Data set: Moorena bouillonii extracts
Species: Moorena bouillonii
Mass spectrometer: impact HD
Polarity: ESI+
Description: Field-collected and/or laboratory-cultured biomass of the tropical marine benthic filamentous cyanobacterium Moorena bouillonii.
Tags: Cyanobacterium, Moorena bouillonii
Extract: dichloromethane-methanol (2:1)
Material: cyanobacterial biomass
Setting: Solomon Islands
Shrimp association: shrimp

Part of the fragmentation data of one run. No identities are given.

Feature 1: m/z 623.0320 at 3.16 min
m/z & relative abundance \\
289.931 & 6 \\
331.945 & 10 \\
351.950 & 7 \\
393.964 & 17 \\
413.971 & 12 \\
415.966 & 12 \\
455.983 & 15 \\
457.979 & 5 \\
475.990 & 18 \\
477.986 & 33 \\
540.003 & 83 \\
541.007 & 11 \\
558.016 & 26 \\
623.031 & 100 \\

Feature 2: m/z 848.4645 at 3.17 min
m/z & relative abundance \\
359.138 & 1 \\
399.126 & 1 \\
412.160 & 2 \\
413.164 & 1 \\
444.191 & 2 \\
484.188 & 1 \\
485.192 & 1 \\
537.252 & 1 \\
573.365 & 1 \\
593.278 & 8 \\
594.279 & 2 \\
595.269 & 1 \\
708.341 & 7 \\
709.343 & 2 \\
710.354 & 1 \\
848.463 & 100 \\

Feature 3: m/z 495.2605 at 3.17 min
m/z & relative abundance \\
86.064 & 8 \\
97.035 & 37 \\
127.007 & 18 \\
129.022 & 12 \\
155.005 & 15 \\
200.146 & 11 \\
211.115 & 18 \\
212.068 & 100 \\
213.070 & 11 \\
268.098 & 73 \\
269.100 & 14 \\
280.133 & 14 \\
286.110 & 8 \\
336.165 & 11 \\
382.174 & 17 \\
467.264 & 58 \\
468.267 & 17 \\
495.259 & 17 \\

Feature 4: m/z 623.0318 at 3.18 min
m/z & relative abundance \\
289.932 & 6 \\
291.927 & 4 \\
331.945 & 10 \\
333.939 & 4 \\
351.952 & 8 \\
353.947 & 4 \\
393.964 & 21 \\
413.970 & 13 \\
415.967 & 12 \\
455.982 & 18 \\
457.980 & 6 \\
475.989 & 20 \\
477.986 & 38 \\
478.984 & 4 \\
540.004 & 95 \\
541.008 & 9 \\
558.016 & 29 \\
623.031 & 100 \\

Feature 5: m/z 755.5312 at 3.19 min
m/z & relative abundance \\
755.531 & 100 \\

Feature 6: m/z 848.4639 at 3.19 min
m/z & relative abundance \\
412.162 & 2 \\
444.192 & 1 \\
466.176 & 1 \\
484.189 & 1 \\
517.250 & 1 \\
537.246 & 1 \\
571.291 & 1 \\
593.276 & 6 \\
594.279 & 2 \\
595.277 & 1 \\
708.341 & 8 \\
709.348 & 2 \\
710.354 & 1 \\
848.464 & 100 \\

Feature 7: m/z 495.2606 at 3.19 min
m/z & relative abundance \\
97.035 & 30 \\
127.006 & 23 \\
128.013 & 8 \\
129.022 & 10 \\
155.006 & 16 \\
200.146 & 10 \\
211.115 & 14 \\
212.068 & 100 \\
213.071 & 9 \\
268.098 & 70 \\
269.102 & 16 \\
280.135 & 13 \\
308.169 & 8 \\
336.165 & 11 \\
382.170 & 15 \\
467.265 & 56 \\
468.265 & 15 \\
495.260 & 15 \\

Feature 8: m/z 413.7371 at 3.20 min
m/z & relative abundance \\
100.083 & 100 \\
116.043 & 51 \\
121.037 & 27 \\
123.091 & 25 \\
126.996 & 13 \\
141.102 & 8 \\
182.044 & 54 \\
183.046 & 8 \\
201.107 & 10 \\
243.154 & 14 \\
256.176 & 39 \\
264.108 & 9 \\
331.139 & 32 \\
332.148 & 12 \\
341.236 & 11 \\
359.132 & 22 \\
373.220 & 26 \\
383.283 & 27 \\

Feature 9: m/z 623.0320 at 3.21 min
m/z & relative abundance \\
125.966 & 5 \\
269.923 & 6 \\
289.930 & 7 \\
331.945 & 14 \\
351.951 & 10 \\
353.945 & 5 \\
373.958 & 5 \\
393.964 & 26 \\
413.972 & 15 \\
415.967 & 15 \\
455.983 & 20 \\
457.980 & 6 \\
475.990 & 23 \\
477.986 & 39 \\
540.004 & 100 \\
541.006 & 11 \\
558.016 & 33 \\
623.031 & 100 \\

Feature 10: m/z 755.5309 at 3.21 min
m/z & relative abundance \\
752.465 & 1 \\
755.530 & 100 \\

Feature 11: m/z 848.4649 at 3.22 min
m/z & relative abundance \\
359.138 & 1 \\
412.160 & 3 \\
444.195 & 1 \\
445.194 & 1 \\
484.184 & 1 \\
517.240 & 1 \\
537.246 & 1 \\
571.293 & 1 \\
573.364 & 1 \\
593.276 & 8 \\
594.278 & 3 \\
595.280 & 1 \\
708.343 & 7 \\
709.349 & 3 \\
710.354 & 1 \\
845.400 & 1 \\
846.343 & 1 \\
848.465 & 100 \\

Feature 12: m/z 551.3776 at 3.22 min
m/z & relative abundance \\
129.077 & 42 \\
139.061 & 27 \\
155.057 & 40 \\
167.060 & 100 \\
175.087 & 23 \\
205.177 & 19 \\
223.188 & 85 \\
224.193 & 29 \\
238.141 & 36 \\
240.219 & 29 \\
266.233 & 17 \\
284.145 & 22 \\
284.244 & 28 \\
306.236 & 16 \\
312.244 & 44 \\
377.273 & 53 \\
395.284 & 42 \\
452.309 & 16 \\

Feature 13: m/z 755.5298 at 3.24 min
m/z & relative abundance \\
251.188 & 1 \\
723.500 & 1 \\
752.465 & 1 \\
753.471 & 1 \\
755.530 & 100 \\

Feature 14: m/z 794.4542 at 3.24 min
m/z & relative abundance \\
100.083 & 6 \\
121.038 & 5 \\
128.082 & 22 \\
156.079 & 41 \\
171.130 & 15 \\
199.126 & 100 \\
200.130 & 10 \\
304.162 & 4 \\
453.250 & 9 \\
481.249 & 17 \\
482.248 & 7 \\
552.282 & 10 \\
553.293 & 6 \\
596.310 & 6 \\
667.356 & 6 \\
679.385 & 9 \\
723.400 & 8 \\
794.454 & 26 \\

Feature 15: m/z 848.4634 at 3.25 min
m/z & relative abundance \\
593.273 & 7 \\
594.281 & 4 \\
708.345 & 7 \\
765.400 & 3 \\
803.373 & 3 \\
845.545 & 4 \\
846.313 & 3 \\
846.440 & 4 \\
848.463 & 100 \\

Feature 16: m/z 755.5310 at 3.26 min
m/z & relative abundance \\
250.201 & 1 \\
251.185 & 1 \\
325.231 & 1 \\
721.337 & 1 \\
722.346 & 1 \\
723.494 & 1 \\
752.465 & 2 \\
753.170 & 1 \\
753.461 & 1 \\
755.530 & 100 \\

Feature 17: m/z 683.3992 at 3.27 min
m/z & relative abundance \\
91.011 & 1 \\
211.075 & 2 \\
237.208 & 1 \\
311.246 & 3 \\
312.246 & 1 \\
427.194 & 1 \\
429.169 & 8 \\
430.169 & 3 \\
495.289 & 15 \\
496.289 & 5 \\
521.347 & 1 \\
567.260 & 1 \\
603.176 & 1 \\
637.367 & 1 \\
653.259 & 2 \\
680.369 & 1 \\
681.372 & 6 \\
683.399 & 100 \\

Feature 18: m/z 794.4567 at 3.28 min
m/z & relative abundance \\
100.083 & 9 \\
128.081 & 23 \\
141.069 & 5 \\
156.079 & 36 \\
168.079 & 4 \\
171.129 & 26 \\
187.091 & 5 \\
199.126 & 100 \\
200.129 & 12 \\
243.158 & 5 \\
383.284 & 7 \\
453.253 & 10 \\
481.252 & 16 \\
552.290 & 8 \\
553.294 & 4 \\
596.311 & 5 \\
679.391 & 5 \\
794.451 & 37 \\

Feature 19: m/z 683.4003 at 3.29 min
m/z & relative abundance \\
87.012 & 1 \\
211.081 & 2 \\
311.249 & 2 \\
312.246 & 1 \\
429.169 & 7 \\
430.173 & 2 \\
439.225 & 1 \\
495.289 & 15 \\
496.297 & 3 \\
521.339 & 1 \\
625.145 & 1 \\
647.167 & 2 \\
653.262 & 1 \\
654.258 & 1 \\
655.281 & 1 \\
680.373 & 2 \\
681.379 & 8 \\
683.400 & 100 \\

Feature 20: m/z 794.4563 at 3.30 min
m/z & relative abundance \\
100.084 & 6 \\
128.081 & 22 \\
141.067 & 12 \\
156.079 & 42 \\
167.085 & 6 \\
168.084 & 8 \\
171.128 & 24 \\
199.126 & 100 \\
200.130 & 7 \\
311.246 & 10 \\
383.288 & 6 \\
453.255 & 13 \\
481.248 & 17 \\
482.253 & 7 \\
509.276 & 15 \\
596.316 & 8 \\
723.412 & 6 \\
794.459 & 26 \\

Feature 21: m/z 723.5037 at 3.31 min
m/z & relative abundance \\
109.074 & 2 \\
193.106 & 1 \\
223.155 & 2 \\
245.127 & 2 \\
311.246 & 3 \\
327.211 & 1 \\
437.186 & 2 \\
481.356 & 1 \\
531.257 & 2 \\
685.450 & 2 \\
721.397 & 2 \\
721.473 & 2 \\
723.504 & 100 \\

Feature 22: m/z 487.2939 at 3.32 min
m/z & relative abundance \\
263.034 & 53 \\
264.036 & 8 \\
319.100 & 74 \\
320.103 & 11 \\
375.164 & 100 \\
376.168 & 26 \\
431.231 & 10 \\
432.232 & 5 \\

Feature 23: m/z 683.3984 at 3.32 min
m/z & relative abundance \\
107.057 & 1 \\
211.079 & 2 \\
237.206 & 1 \\
311.247 & 3 \\
429.168 & 7 \\
430.173 & 2 \\
440.228 & 1 \\
473.308 & 2 \\
495.294 & 13 \\
496.292 & 3 \\
497.299 & 2 \\
521.349 & 2 \\
603.219 & 2 \\
609.246 & 1 \\
653.260 & 2 \\
680.372 & 1 \\
681.380 & 15 \\
683.400 & 100 \\

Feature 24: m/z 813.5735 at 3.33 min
m/z & relative abundance \\
171.985 & 1 \\
184.022 & 1 \\
257.162 & 1 \\
337.027 & 1 \\
509.272 & 1 \\
527.108 & 1 \\
531.263 & 1 \\
813.573 & 100 \\

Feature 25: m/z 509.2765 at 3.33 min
m/z & relative abundance \\
241.089 & 2 \\
396.265 & 2 \\
424.259 & 2 \\
453.212 & 7 \\
507.328 & 50 \\
509.276 & 100 \\

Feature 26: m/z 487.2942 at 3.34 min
m/z & relative abundance \\
263.033 & 43 \\
264.039 & 6 \\
319.099 & 70 \\
320.105 & 12 \\
375.165 & 100 \\
376.169 & 19 \\
431.229 & 10 \\
432.230 & 4 \\

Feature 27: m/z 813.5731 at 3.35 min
m/z & relative abundance \\
257.158 & 1 \\
531.256 & 1 \\
813.573 & 100 \\

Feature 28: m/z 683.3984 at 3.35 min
m/z & relative abundance \\
265.128 & 3 \\
311.249 & 5 \\
429.167 & 9 \\
439.222 & 5 \\
495.289 & 12 \\
496.290 & 3 \\
600.179 & 2 \\
603.222 & 3 \\
653.260 & 6 \\
681.382 & 53 \\
683.400 & 100 \\

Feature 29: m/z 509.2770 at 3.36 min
m/z & relative abundance \\
146.056 & 4 \\
178.104 & 6 \\
179.107 & 2 \\
241.085 & 2 \\
396.263 & 5 \\
424.256 & 3 \\
433.231 & 2 \\
444.308 & 3 \\
453.209 & 10 \\
507.329 & 44 \\
509.277 & 100 \\

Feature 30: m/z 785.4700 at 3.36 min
m/z & relative abundance \\
301.077 & 10 \\
385.176 & 9 \\
413.208 & 11 \\
453.198 & 9 \\
463.271 & 10 \\
553.267 & 12 \\
569.296 & 10 \\
613.319 & 36 \\
614.324 & 9 \\
637.317 & 28 \\
638.402 & 11 \\
670.389 & 12 \\
693.381 & 18 \\
711.390 & 91 \\
712.402 & 29 \\
713.405 & 11 \\
782.557 & 11 \\
785.470 & 100 \\

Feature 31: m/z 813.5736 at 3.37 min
m/z & relative abundance \\
813.574 & 100 \\

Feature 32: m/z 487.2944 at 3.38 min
m/z & relative abundance \\
263.034 & 49 \\
264.037 & 8 \\
319.098 & 82 \\
320.104 & 16 \\
375.165 & 100 \\
376.168 & 25 \\
377.167 & 5 \\
431.229 & 10 \\

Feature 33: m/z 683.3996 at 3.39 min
m/z & relative abundance \\
265.125 & 10 \\
429.168 & 6 \\
439.227 & 20 \\
440.230 & 4 \\
495.285 & 9 \\
583.169 & 5 \\
600.166 & 8 \\
653.258 & 10 \\
669.168 & 6 \\
681.383 & 100 \\
683.396 & 69 \\

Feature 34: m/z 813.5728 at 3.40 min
m/z & relative abundance \\
101.030 & 1 \\
184.022 & 1 \\
813.573 & 100 \\

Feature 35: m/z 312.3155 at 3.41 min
m/z & relative abundance \\
95.056 & 5 \\
97.073 & 4 \\
228.216 & 9 \\
244.097 & 4 \\
254.276 & 5 \\
282.305 & 39 \\
294.306 & 20 \\
312.316 & 100 \\

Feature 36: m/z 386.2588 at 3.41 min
m/z & relative abundance \\
121.075 & 4 \\
137.020 & 11 \\
219.156 & 4 \\
225.025 & 4 \\
283.254 & 4 \\
299.048 & 3 \\
324.317 & 3 \\
386.260 & 100 \\

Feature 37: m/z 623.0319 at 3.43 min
m/z & relative abundance \\
331.945 & 12 \\
351.952 & 7 \\
393.963 & 21 \\
413.971 & 15 \\
415.967 & 12 \\
455.983 & 18 \\
457.980 & 6 \\
475.991 & 23 \\
477.986 & 34 \\
540.005 & 92 \\
541.007 & 11 \\
547.232 & 6 \\
558.015 & 29 \\
607.256 & 13 \\
619.440 & 21 \\
620.444 & 25 \\
621.445 & 7 \\
623.032 & 100 \\

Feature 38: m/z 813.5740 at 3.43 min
m/z & relative abundance \\
101.031 & 2 \\
813.573 & 100 \\

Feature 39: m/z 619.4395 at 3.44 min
m/z & relative abundance \\
269.923 & 4 \\
289.932 & 5 \\
290.917 & 4 \\
331.945 & 9 \\
351.951 & 7 \\
353.947 & 4 \\
373.956 & 4 \\
393.964 & 18 \\
413.972 & 13 \\
415.966 & 11 \\
455.983 & 17 \\
457.980 & 5 \\
475.990 & 17 \\
477.986 & 30 \\
540.004 & 89 \\
541.006 & 6 \\
558.016 & 25 \\
619.439 & 100 \\

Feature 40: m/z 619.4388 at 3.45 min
m/z & relative abundance \\
289.931 & 6 \\
290.915 & 4 \\
291.926 & 4 \\
331.944 & 9 \\
351.952 & 7 \\
353.948 & 4 \\
393.964 & 19 \\
395.961 & 4 \\
413.970 & 12 \\
415.967 & 12 \\
455.982 & 17 \\
457.979 & 6 \\
475.991 & 18 \\
477.986 & 30 \\
540.005 & 83 \\
541.007 & 6 \\
558.015 & 28 \\
619.440 & 100 \\

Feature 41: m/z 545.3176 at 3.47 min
m/z & relative abundance \\
150.028 & 3 \\
223.112 & 3 \\
258.101 & 3 \\
259.093 & 11 \\
273.106 & 3 \\
275.089 & 2 \\
278.131 & 2 \\
318.198 & 2 \\
319.101 & 5 \\
345.170 & 13 \\
375.165 & 31 \\
376.172 & 5 \\
390.259 & 5 \\
431.231 & 12 \\
432.235 & 3 \\
487.303 & 3 \\
509.279 & 2 \\
545.317 & 100 \\

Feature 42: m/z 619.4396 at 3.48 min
m/z & relative abundance \\
125.966 & 4 \\
269.922 & 4 \\
289.933 & 5 \\
290.914 & 4 \\
331.945 & 9 \\
351.951 & 6 \\
373.956 & 4 \\
393.964 & 20 \\
413.971 & 12 \\
415.967 & 11 \\
455.983 & 18 \\
457.980 & 7 \\
475.990 & 18 \\
477.986 & 35 \\
540.004 & 85 \\
541.006 & 7 \\
558.016 & 27 \\
619.439 & 100 \\

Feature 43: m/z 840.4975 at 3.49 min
m/z & relative abundance \\
116.043 & 16 \\
128.082 & 16 \\
156.079 & 47 \\
213.143 & 24 \\
243.156 & 13 \\
270.193 & 33 \\
359.137 & 25 \\
397.299 & 100 \\
398.302 & 19 \\
444.189 & 74 \\
445.196 & 20 \\
571.293 & 33 \\
572.298 & 12 \\
598.328 & 14 \\
783.331 & 36 \\
837.559 & 65 \\
838.562 & 45 \\
840.500 & 24 \\

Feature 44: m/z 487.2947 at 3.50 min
m/z & relative abundance \\
263.034 & 32 \\
319.099 & 63 \\
320.103 & 18 \\
375.164 & 100 \\
376.168 & 21 \\
393.172 & 5 \\
431.230 & 8 \\

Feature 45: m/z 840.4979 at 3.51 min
m/z & relative abundance \\
116.043 & 17 \\
128.081 & 21 \\
156.079 & 67 \\
182.097 & 15 \\
213.143 & 28 \\
243.157 & 16 \\
270.193 & 36 \\
359.135 & 35 \\
397.299 & 100 \\
398.302 & 29 \\
444.190 & 80 \\
445.194 & 20 \\
482.357 & 16 \\
571.293 & 39 \\
783.332 & 30 \\
837.558 & 79 \\
838.560 & 33 \\
840.495 & 22 \\

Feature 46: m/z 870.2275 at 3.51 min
m/z & relative abundance \\
394.078 & 12 \\
403.123 & 4 \\
774.230 & 100 \\
775.231 & 40 \\
776.229 & 52 \\
777.227 & 17 \\
778.231 & 7 \\
810.204 & 21 \\
811.206 & 7 \\
812.202 & 18 \\
813.197 & 8 \\
834.253 & 52 \\
835.256 & 21 \\
836.249 & 22 \\
837.253 & 6 \\
870.229 & 74 \\

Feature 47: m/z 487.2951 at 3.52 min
m/z & relative abundance \\
147.094 & 4 \\
263.034 & 37 \\
264.041 & 7 \\
281.049 & 4 \\
319.100 & 77 \\
320.102 & 10 \\
337.112 & 5 \\
375.164 & 100 \\
376.169 & 20 \\
431.228 & 7 \\
432.235 & 4 \\

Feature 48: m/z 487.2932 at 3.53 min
m/z & relative abundance \\
95.057 & 5 \\
263.033 & 52 \\
264.035 & 10 \\
319.099 & 84 \\
320.106 & 20 \\
375.164 & 100 \\
376.168 & 31 \\
393.176 & 4 \\
431.231 & 12 \\
432.234 & 6 \\

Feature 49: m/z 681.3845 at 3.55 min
m/z & relative abundance \\
175.013 & 1 \\
251.071 & 1 \\
251.111 & 3 \\
252.116 & 1 \\
279.145 & 2 \\
321.165 & 1 \\
409.212 & 1 \\
425.208 & 19 \\
426.209 & 4 \\
507.290 & 5 \\
508.290 & 2 \\
559.356 & 3 \\
577.366 & 1 \\
626.269 & 1 \\
681.383 & 100 \\

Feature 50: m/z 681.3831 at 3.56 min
m/z & relative abundance \\
175.012 & 1 \\
251.111 & 3 \\
279.145 & 3 \\
425.210 & 23 \\
426.213 & 4 \\
507.291 & 7 \\
508.295 & 2 \\
559.358 & 3 \\
681.384 & 100 \\

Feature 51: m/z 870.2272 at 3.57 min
m/z & relative abundance \\
394.081 & 13 \\
396.074 & 5 \\
403.122 & 5 \\
774.229 & 100 \\
775.232 & 34 \\
776.227 & 38 \\
777.229 & 15 \\
810.210 & 20 \\
811.212 & 7 \\
812.204 & 19 \\
813.214 & 5 \\
834.251 & 54 \\
835.254 & 28 \\
836.250 & 24 \\
837.256 & 11 \\
870.228 & 81 \\

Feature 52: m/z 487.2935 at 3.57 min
m/z & relative abundance \\
95.056 & 5 \\
147.093 & 8 \\
160.112 & 4 \\
161.111 & 5 \\
193.102 & 7 \\
237.094 & 4 \\
244.143 & 5 \\
263.034 & 33 \\
264.037 & 10 \\
319.100 & 85 \\
320.103 & 18 \\
375.165 & 100 \\
376.165 & 21 \\
414.252 & 5 \\
420.220 & 4 \\
431.229 & 11 \\
450.239 & 7 \\
451.234 & 4 \\

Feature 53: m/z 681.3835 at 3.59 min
m/z & relative abundance \\
251.111 & 4 \\
279.143 & 3 \\
425.209 & 21 \\
426.213 & 5 \\
507.290 & 6 \\
508.295 & 2 \\
559.356 & 2 \\
681.383 & 100 \\

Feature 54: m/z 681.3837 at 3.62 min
m/z & relative abundance \\
251.111 & 4 \\
279.144 & 4 \\
425.210 & 21 \\
426.213 & 5 \\
427.217 & 1 \\
507.291 & 6 \\
508.293 & 2 \\
681.383 & 100 \\

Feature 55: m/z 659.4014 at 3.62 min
m/z & relative abundance \\
99.015 & 30 \\
101.030 & 16 \\
111.016 & 45 \\
115.047 & 32 \\
137.109 & 13 \\
143.046 & 100 \\
147.095 & 15 \\
155.083 & 13 \\
161.111 & 21 \\
165.106 & 14 \\
175.077 & 19 \\
193.104 & 25 \\
207.121 & 17 \\
211.116 & 16 \\
221.138 & 31 \\
225.133 & 19 \\
257.161 & 28 \\
657.293 & 46 \\

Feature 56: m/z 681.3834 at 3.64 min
m/z & relative abundance \\
251.111 & 5 \\
279.144 & 4 \\
425.209 & 24 \\
426.212 & 6 \\
507.290 & 8 \\
508.294 & 2 \\
681.383 & 100 \\

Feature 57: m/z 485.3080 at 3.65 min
m/z & relative abundance \\
123.091 & 7 \\
133.076 & 8 \\
135.093 & 8 \\
147.093 & 15 \\
161.110 & 18 \\
193.105 & 16 \\
221.135 & 11 \\
263.035 & 28 \\
319.100 & 71 \\
320.095 & 7 \\
375.164 & 52 \\
376.170 & 13 \\
414.257 & 47 \\
415.258 & 9 \\
448.167 & 8 \\
450.233 & 100 \\
451.236 & 32 \\
452.229 & 28 \\

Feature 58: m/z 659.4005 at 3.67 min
m/z & relative abundance \\
99.015 & 22 \\
101.030 & 19 \\
111.016 & 50 \\
115.048 & 29 \\
143.046 & 100 \\
147.095 & 20 \\
161.110 & 34 \\
175.076 & 23 \\
193.104 & 30 \\
221.139 & 20 \\
225.133 & 27 \\
229.128 & 21 \\
255.145 & 20 \\
257.162 & 24 \\
273.156 & 16 \\
285.229 & 17 \\
657.292 & 47 \\
657.416 & 16 \\

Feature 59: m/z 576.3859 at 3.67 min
m/z & relative abundance \\
165.106 & 1 \\
306.198 & 5 \\
363.172 & 2 \\
400.275 & 4 \\
416.305 & 2 \\
428.272 & 31 \\
429.278 & 9 \\
430.279 & 2 \\
460.298 & 19 \\
461.302 & 5 \\
479.345 & 2 \\
544.359 & 27 \\
545.361 & 10 \\
546.361 & 2 \\
576.386 & 100 \\

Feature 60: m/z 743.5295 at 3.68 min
m/z & relative abundance \\
151.052 & 1 \\
427.239 & 1 \\
457.197 & 1 \\
467.260 & 1 \\
495.271 & 1 \\
681.377 & 3 \\
682.386 & 3 \\
707.404 & 1 \\
740.427 & 1 \\
741.444 & 4 \\
741.519 & 8 \\
743.529 & 100 \\

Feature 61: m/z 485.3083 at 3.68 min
m/z & relative abundance \\
121.073 & 8 \\
133.074 & 12 \\
147.097 & 9 \\
151.051 & 7 \\
151.094 & 6 \\
155.047 & 6 \\
161.106 & 7 \\
221.136 & 10 \\
263.036 & 12 \\
264.039 & 8 \\
319.099 & 23 \\
320.102 & 7 \\
375.165 & 32 \\
414.254 & 43 \\
415.256 & 10 \\
450.232 & 100 \\
451.233 & 22 \\
452.234 & 15 \\

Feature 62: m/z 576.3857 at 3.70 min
m/z & relative abundance \\
252.182 & 1 \\
306.193 & 10 \\
307.194 & 1 \\
348.207 & 3 \\
400.278 & 3 \\
416.309 & 2 \\
428.271 & 29 \\
429.273 & 13 \\
430.277 & 2 \\
456.268 & 2 \\
460.297 & 10 \\
461.303 & 3 \\
478.311 & 1 \\
544.359 & 27 \\
545.363 & 10 \\
546.360 & 2 \\
576.385 & 100 \\

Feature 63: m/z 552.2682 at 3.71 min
m/z & relative abundance \\
161.074 & 14 \\
178.103 & 25 \\
179.108 & 8 \\
196.115 & 9 \\
246.095 & 6 \\
249.170 & 11 \\
264.106 & 12 \\
293.161 & 13 \\
294.196 & 9 \\
374.259 & 6 \\
403.202 & 11 \\
439.183 & 17 \\
441.174 & 7 \\
472.338 & 14 \\
504.363 & 17 \\
516.287 & 33 \\
550.255 & 8 \\
552.269 & 100 \\

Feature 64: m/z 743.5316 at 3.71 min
m/z & relative abundance \\
151.054 & 2 \\
269.138 & 2 \\
311.243 & 2 \\
457.204 & 3 \\
495.289 & 2 \\
537.208 & 2 \\
613.243 & 3 \\
629.306 & 2 \\
664.031 & 2 \\
681.381 & 3 \\
682.381 & 2 \\
707.393 & 6 \\
708.405 & 4 \\
740.442 & 2 \\
741.388 & 3 \\
741.455 & 6 \\
741.511 & 20 \\
743.531 & 100 \\

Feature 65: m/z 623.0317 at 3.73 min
m/z & relative abundance \\
194.049 & 12 \\
289.931 & 6 \\
331.943 & 12 \\
351.952 & 8 \\
393.964 & 21 \\
413.971 & 13 \\
415.967 & 12 \\
455.983 & 17 \\
475.990 & 19 \\
477.986 & 34 \\
540.005 & 89 \\
541.007 & 11 \\
552.271 & 19 \\
553.275 & 7 \\
558.014 & 29 \\
581.312 & 20 \\
582.313 & 7 \\
623.031 & 100 \\

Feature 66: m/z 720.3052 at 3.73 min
m/z & relative abundance \\
515.242 & 7 \\
531.235 & 40 \\
532.241 & 15 \\
533.245 & 4 \\
559.233 & 27 \\
560.236 & 13 \\
561.242 & 6 \\
591.258 & 100 \\
592.263 & 45 \\
593.266 & 11 \\
720.304 & 24 \\

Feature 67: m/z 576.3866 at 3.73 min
m/z & relative abundance \\
131.009 & 5 \\
400.278 & 7 \\
416.308 & 5 \\
428.269 & 39 \\
429.271 & 23 \\
460.296 & 16 \\
544.357 & 20 \\
545.361 & 10 \\
576.382 & 100 \\

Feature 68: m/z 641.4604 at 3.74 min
m/z & relative abundance \\
227.117 & 1 \\
311.250 & 1 \\
480.211 & 1 \\
507.194 & 2 \\
517.215 & 1 \\
535.244 & 2 \\
539.227 & 1 \\
552.232 & 7 \\
553.242 & 3 \\
579.230 & 3 \\
580.238 & 1 \\
581.242 & 2 \\
589.251 & 1 \\
621.160 & 1 \\
621.268 & 2 \\
639.248 & 8 \\
639.412 & 1 \\
641.461 & 100 \\

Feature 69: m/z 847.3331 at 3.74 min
m/z & relative abundance \\
389.171 & 14 \\
417.219 & 13 \\
703.407 & 7 \\
721.415 & 29 \\
722.416 & 14 \\
723.403 & 11 \\
724.404 & 6 \\
765.405 & 43 \\
766.410 & 19 \\
783.332 & 95 \\
784.335 & 42 \\
785.331 & 100 \\
786.335 & 34 \\
787.337 & 8 \\
801.338 & 10 \\
803.341 & 10 \\
845.335 & 27 \\
847.331 & 19 \\

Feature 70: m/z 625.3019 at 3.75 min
m/z & relative abundance \\
393.963 & 4 \\
465.225 & 8 \\
477.985 & 5 \\
508.281 & 5 \\
540.004 & 12 \\
551.263 & 4 \\
552.272 & 28 \\
553.274 & 10 \\
558.014 & 4 \\
565.280 & 4 \\
579.296 & 8 \\
580.300 & 4 \\
581.311 & 31 \\
582.314 & 12 \\
622.029 & 86 \\
623.031 & 23 \\
625.302 & 100 \\

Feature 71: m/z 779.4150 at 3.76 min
m/z & relative abundance \\
209.024 & 9 \\
250.203 & 2 \\
308.165 & 23 \\
309.168 & 4 \\
310.161 & 5 \\
492.210 & 3 \\
494.224 & 48 \\
495.226 & 11 \\
496.223 & 17 \\
497.226 & 3 \\
777.399 & 7 \\
777.535 & 8 \\
779.415 & 100 \\

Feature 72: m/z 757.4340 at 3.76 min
m/z & relative abundance \\
107.057 & 6 \\
109.073 & 5 \\
121.075 & 12 \\
123.091 & 5 \\
128.083 & 6 \\
142.098 & 7 \\
163.126 & 6 \\
191.160 & 9 \\
194.136 & 6 \\
219.158 & 41 \\
220.162 & 8 \\
250.202 & 100 \\
251.205 & 15 \\
286.181 & 16 \\
288.179 & 5 \\
454.231 & 6 \\
472.242 & 12 \\
757.436 & 6 \\

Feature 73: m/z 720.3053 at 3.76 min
m/z & relative abundance \\
485.227 & 9 \\
515.245 & 6 \\
520.242 & 4 \\
531.237 & 38 \\
532.242 & 18 \\
559.234 & 36 \\
560.236 & 9 \\
561.242 & 5 \\
561.449 & 20 \\
562.459 & 9 \\
591.260 & 100 \\
592.264 & 42 \\
593.264 & 11 \\
720.304 & 22 \\

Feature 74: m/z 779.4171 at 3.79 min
m/z & relative abundance \\
109.073 & 2 \\
127.050 & 3 \\
153.069 & 3 \\
179.087 & 2 \\
209.024 & 9 \\
219.156 & 3 \\
250.205 & 3 \\
308.164 & 24 \\
309.167 & 5 \\
310.163 & 7 \\
492.208 & 7 \\
494.226 & 57 \\
495.229 & 15 \\
496.224 & 16 \\
497.224 & 3 \\
777.404 & 6 \\
777.534 & 20 \\
779.416 & 100 \\
